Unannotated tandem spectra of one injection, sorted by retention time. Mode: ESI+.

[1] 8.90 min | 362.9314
strong (>30%): 90.972 158.965 184.097 188.910 226.953 230.066 232.060 240.062 303.171 323.236 361.159 361.201
medium (5-30%): 231.067 361.282

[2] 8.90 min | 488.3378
strong (>30%): 99.081 308.906 488.335
medium (5-30%): 165.086 210.081 215.998 216.932 225.077 226.947 240.919 243.081 282.905 349.894 485.239

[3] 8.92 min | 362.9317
strong (>30%): 119.081 158.966 226.955 227.951 268.900 300.892 317.210 320.925 341.245
medium (5-30%): 179.074 230.054 263.132 264.266 361.155

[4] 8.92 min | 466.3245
strong (>30%): 133.982 210.124 242.910 262.927 262.954 279.155 313.203 329.228 352.935 355.268 377.203 423.008 425.349 456.163

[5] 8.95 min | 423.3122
strong (>30%): 98.982 136.933 157.152 179.063 195.104 202.096 222.911 224.903 240.920 280.923 313.217 340.172 342.846 421.271

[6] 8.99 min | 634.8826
strong (>30%): 226.951
medium (5-30%): 107.969 111.116 113.063 134.019 140.959 158.964 184.070 341.311 391.885 435.344 475.395 498.827 520.818

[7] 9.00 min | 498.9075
strong (>30%): 158.964 226.954 496.309 497.307
medium (5-30%): 90.993 129.986 162.945 203.053 340.888 366.874 383.012 398.885 442.830 495.317

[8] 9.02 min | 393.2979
strong (>30%): 149.025
medium (5-30%): 109.103 150.024 151.033 188.981 190.981 193.121 204.966 223.087 231.175 339.208 354.192 357.233 359.229

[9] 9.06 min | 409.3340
strong (>30%): 123.045 147.120 184.081 226.944 293.176 314.991 329.112 343.215 348.994 367.225 369.088 385.009 387.273 407.304

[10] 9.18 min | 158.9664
strong (>30%): 119.071 131.075 132.086 134.051 144.083 145.075 146.082

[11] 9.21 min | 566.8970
strong (>30%): 158.967 226.954
medium (5-30%): 177.127 209.078 222.908 226.992 234.083 301.215 322.865 390.857 458.853 501.230 505.315 532.354

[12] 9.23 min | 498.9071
strong (>30%): 158.966
medium (5-30%): 153.050 159.976 226.926 226.956 237.108 251.133 312.897 322.870 344.865 349.172 390.865 408.872 485.296

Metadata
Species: Homo sapiens
Mass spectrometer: maXis
Sample: extract: ethyl acetate then methanol; clinical group: cystic fibrosis; material: sputum; method: Bruker maXis qTOF, positive mode, LC-MS/MS
Data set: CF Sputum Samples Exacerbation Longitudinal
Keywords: cystic fibrosis, sputum
MassIVE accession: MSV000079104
